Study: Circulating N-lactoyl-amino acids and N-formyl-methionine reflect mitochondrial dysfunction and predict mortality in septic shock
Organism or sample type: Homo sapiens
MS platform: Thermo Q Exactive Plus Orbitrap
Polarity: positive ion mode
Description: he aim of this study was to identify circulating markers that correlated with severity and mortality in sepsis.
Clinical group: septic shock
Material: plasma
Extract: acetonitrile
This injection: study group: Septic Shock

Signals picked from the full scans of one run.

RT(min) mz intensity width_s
7.52 254.976 4.5e4 53
7.54 188.116 1.1e5 6
7.54 158.129 8.1e4 13
7.54 172.108 7.9e4 10
7.54 70.065 4.7e4 14
7.54 71.060 4.5e4 12
7.56 375.224 7.0e4 8
7.59 204.148 2.6e5 12
7.59 203.161 1.2e5 12
7.59 244.166 7.1e4 13
7.61 180.904 1.7e5 55
7.61 457.022 6.3e4 68
7.61 203.053 5.8e4 53
7.63 343.651 4.0e5 10
7.63 399.145 3.0e5 23
7.65 164.930 6.3e5 55
7.65 186.912 1.6e5 57
7.65 236.998 6.8e4 57
7.65 226.905 6.6e4 56
7.65 361.020 5.7e4 59
7.67 242.642 4.4e4 8
7.76 284.889 7.7e4 50
7.76 124.938 4.5e4 40
7.78 313.121 5.2e4 10
7.78 233.150 4.3e4 17
7.80 188.140 8.0e5 10
7.80 279.686 6.0e4 14
7.82 300.892 6.2e4 39
7.87 245.161 1.3e5 8
7.89 233.161 2.0e5 10
7.89 263.056 5.4e4 64
7.91 142.948 9.5e5 55
7.91 221.150 1.6e5 9
7.91 239.002 1.0e5 55
7.91 214.032 8.0e4 65
7.93 262.907 1.9e5 50
7.93 242.908 7.5e4 50
7.93 293.171 5.3e4 8
7.93 289.151 4.7e4 13
8.00 225.135 6.1e4 13
8.04 74.097 3.0e5 79
8.04 70.065 2.7e5 6
8.04 174.124 1.8e5 13
8.04 158.922 1.2e5 107
8.04 278.881 6.0e4 40
8.06 205.155 7.3e5 17
8.06 127.098 4.5e5 14
8.06 219.083 2.0e5 12
8.06 175.129 1.9e5 20
8.06 175.107 1.3e5 10
8.06 112.087 1.1e5 20
8.06 175.196 1.0e5 12
8.06 520.121 4.7e4 14
8.06 253.096 4.4e4 19
8.06 175.136 4.4e4 10
8.08 197.101 5.5e5 15
8.08 158.093 3.9e5 19
8.08 146.980 8.8e4 306
8.08 157.108 8.7e4 5
8.08 213.075 8.4e4 12
8.08 218.150 7.8e4 17
8.08 295.078 6.5e4 14
8.08 261.156 4.4e4 14
8.08 217.054 4.1e4 20
8.10 176.116 1.1e6 20
8.10 246.181 8.9e5 7
8.10 145.108 7.0e4 15
8.10 116.082 4.4e4 44
8.12 130.098 1.1e6 16
8.12 85.076 6.2e4 51
8.12 123.594 5.6e4 7
8.14 70.065 3.4e5 22
8.14 114.103 5.3e4 17
8.16 191.139 8.1e5 15
8.16 175.127 5.7e5 19
8.16 175.112 5.3e5 19
8.16 130.050 2.6e5 9
8.16 175.199 1.2e5 12
8.16 183.110 1.1e5 14
8.16 252.134 1.0e5 11
8.16 175.093 8.2e4 12
8.16 177.119 8.1e4 17
8.16 273.080 8.1e4 17
8.16 327.009 8.0e4 36
8.16 157.108 7.0e4 14
8.16 130.081 5.3e4 7
8.16 297.041 4.0e4 21
8.18 191.077 8.3e5 16
8.18 88.076 5.9e5 226
8.18 102.091 4.9e5 5
8.18 175.125 4.3e5 14
8.18 177.123 2.7e5 17
8.18 289.054 2.0e5 19
8.18 155.079 1.9e5 29
8.18 98.097 1.6e5 12
8.18 311.035 1.5e5 17
8.18 177.061 1.3e5 30
8.18 147.107 1.2e5 10
8.18 147.119 1.1e5 21
8.18 97.076 9.7e4 44
8.18 116.107 9.7e4 24
8.18 231.069 9.4e4 20
8.18 207.051 9.4e4 16
8.18 359.164 8.7e4 11
8.18 175.132 8.5e4 20
8.18 162.126 8.3e4 11
8.18 147.118 8.0e4 15
8.18 190.157 7.3e4 11
8.18 536.079 7.2e4 20
8.18 98.060 6.5e4 64
8.18 113.107 5.9e4 12
8.18 240.629 5.8e4 14
8.18 101.107 5.2e4 31
8.18 171.053 5.0e4 21
8.18 85.065 4.9e4 19
8.18 133.101 4.4e4 29
8.18 430.994 4.3e4 14
8.18 111.092 4.1e4 34
8.20 328.645 6.5e5 17
8.20 514.097 1.3e5 24
8.20 74.024 6.4e4 19
8.20 205.092 5.7e4 12
8.20 275.038 5.6e4 22
8.20 112.076 5.2e4 24
8.20 135.102 4.2e4 41
8.23 148.116 1.1e6 19
8.23 114.092 5.1e5 314
8.23 185.069 1.3e5 14
8.23 492.115 1.2e5 25
8.23 161.122 6.0e4 12
8.23 175.102 5.8e4 9
8.23 161.123 5.8e4 9
8.23 387.031 4.9e4 16
8.23 656.282 4.9e4 12
8.23 367.031 4.5e4 19
8.23 143.118 4.0e4 27
8.23 144.138 4.0e4 10
8.25 129.102 3.7e5 20
8.25 260.197 2.2e5 7
8.25 357.250 1.5e5 10
8.25 99.067 7.6e4 350
8.25 293.218 5.9e4 12
8.25 133.103 5.7e4 39
8.25 116.075 5.0e4 38
8.27 179.128 2.1e5 11
8.27 161.136 5.4e4 17
8.27 130.092 5.0e4 12
8.27 287.244 4.9e4 110
8.27 130.081 4.7e4 12
8.27 477.150 4.6e4 15
8.29 102.091 5.5e5 29
8.29 127.098 2.6e5 6
8.29 144.102 2.4e5 11
8.29 128.071 2.3e5 39
8.29 99.092 2.2e5 29
8.29 144.982 1.8e5 303
8.29 337.157 8.3e4 29
8.29 87.092 8.2e4 17
8.29 670.298 7.2e4 19
8.33 175.043 5.2e4 9
8.35 247.637 2.7e5 35
8.37 335.674 4.3e4 23
8.39 116.067 4.3e4 29
8.41 116.067 4.1e4 19
8.45 175.144 1.6e5 9
8.45 134.094 5.1e4 41
8.52 110.071 3.6e5 105
8.56 309.166 8.0e4 28
8.56 130.123 4.0e4 13
8.58 142.948 7.7e5 87
8.58 124.040 4.5e4 118
8.58 163.108 4.4e4 36
8.69 128.954 5.7e5 23
8.79 87.046 4.1e4 39
8.81 130.050 4.5e5 106
8.81 114.066 3.4e5 187
8.81 298.188 2.3e5 11
8.81 325.161 4.2e4 26
8.83 104.071 3.7e5 413
8.83 176.103 5.3e4 94
8.83 124.039 4.2e4 9
8.96 159.149 1.7e5 30
8.96 509.932 8.9e4 92
9.00 109.060 5.3e4 88
9.02 315.099 1.5e5 79
9.02 471.977 6.0e4 86
9.08 147.113 7.8e5 99
9.10 708.038 8.6e4 50
9.13 331.054 5.3e5 75
9.13 443.986 2.8e5 76
9.13 405.947 1.3e5 86
9.13 160.060 1.0e5 78
9.13 756.957 6.2e4 49
9.15 389.973 5.1e5 86
9.15 128.954 3.8e5 9
9.15 344.014 3.3e5 55
9.15 691.011 7.2e4 47
9.15 466.971 4.9e4 71
9.17 295.102 7.5e4 53
9.19 368.994 1.4e5 68
